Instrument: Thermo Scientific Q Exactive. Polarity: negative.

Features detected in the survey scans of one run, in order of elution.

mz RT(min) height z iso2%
258.975 1.05 1.5e5 - -
242.961 1.05 5.3e4 - -
424.912 1.05 4.0e4 - -
356.915 1.05 3.8e4 - -
197.958 1.06 1.7e5 - -
229.009 1.06 1.3e5 1 -
344.974 1.06 7.5e4 1 -
199.954 1.06 7.1e4 - -
241.001 1.07 1.0e5 - -
301.931 1.07 5.6e4 - -
239.059 1.08 8.1e4 - -
302.928 1.09 1.1e5 - -
484.878 1.12 3.8e4 - -
114.897 1.13 8.5e4 - -
200.951 1.13 4.2e4 - -
116.894 1.13 3.8e4 - -
125.900 1.14 3.2e5 - -
114.976 1.14 6.7e4 - -
206.942 1.15 6.4e4 - -
114.975 1.18 9.2e4 - -
314.905 1.19 4.0e4 - -
276.931 1.20 2.2e5 - -
329.152 1.20 1.2e5 - -
380.905 1.20 9.6e4 1 -
222.990 1.20 8.7e4 - -
379.909 1.20 5.0e4 - -
116.894 1.20 4.2e4 - -
299.971 1.20 4.1e4 - -
300.968 1.22 1.6e5 - -
114.896 1.22 9.1e4 - -
275.935 1.22 5.7e4 - -
200.119 1.22 4.9e4 - -
312.908 1.23 8.4e4 1 -
187.107 1.23 7.3e4 - -
115.933 1.23 4.4e4 - -
404.941 1.23 4.2e4 - -
336.898 1.24 1.6e5 1 12
148.906 1.24 1.6e5 - -
258.921 1.24 1.5e5 - -
205.867 1.24 1.4e5 - -
440.871 1.24 4.4e4 - -
95.952 1.25 4.9e4 - -
146.966 1.26 2.9e5 - -
356.171 1.26 1.9e5 1 -
124.984 1.26 1.5e5 - -
339.927 1.26 1.0e5 - -
357.937 1.26 4.6e4 - -
303.997 1.26 4.3e4 - -
143.991 1.26 4.2e4 - -
257.924 1.26 3.9e4 - -
330.918 1.27 8.5e4 - -
120.986 1.27 4.3e4 - -
105.046 1.28 5.2e4 - -
132.868 1.30 3.5e5 - -
171.831 1.30 1.0e5 - -
136.863 1.30 9.3e4 - -
171.830 1.30 5.7e4 - -
194.855 1.30 4.9e4 - -
237.950 1.30 3.9e4 - -
169.833 1.31 3.3e5 - -
167.836 1.31 3.2e5 - -
173.829 1.31 4.0e4 - -
169.087 1.34 1.2e5 1 -
125.097 1.34 7.4e4 - -
92.034 1.34 7.1e4 - -
125.035 1.34 6.3e4 - -
171.020 1.34 6.0e4 - -
120.987 1.34 5.6e4 - -
121.072 1.34 5.0e4 - -
88.004 1.34 4.6e4 - -
143.071 1.35 1.9e5 1 -
157.087 1.35 1.6e5 - -
171.102 1.35 1.5e5 1 -
151.040 1.35 9.8e4 - -
129.092 1.35 9.0e4 - -
137.035 1.35 8.9e4 - -
74.024 1.35 8.8e4 - -
105.038 1.35 8.6e4 - -
150.001 1.35 8.5e4 - -
114.019 1.35 8.2e4 - -
110.036 1.35 7.9e4 - -
164.071 1.35 7.8e4 - -
128.035 1.35 6.9e4 - -
185.118 1.35 5.9e4 - -
88.040 1.35 4.9e4 - -
126.056 1.35 4.5e4 - -
165.040 1.35 4.4e4 - -
147.020 1.35 4.2e4 - -
107.036 1.35 4.0e4 - -
227.086 1.35 3.8e4 - -
122.033 1.36 2.9e5 1 12
136.040 1.36 1.0e5 - -
167.065 1.36 8.6e4 - -
112.040 1.36 6.8e4 - -
100.004 1.36 6.8e4 - -
389.290 1.36 4.6e4 1 -
183.102 1.36 4.4e4 - -
110.024 1.36 4.3e4 - -
153.067 1.36 4.1e4 - -
225.124 1.36 4.0e4 - -
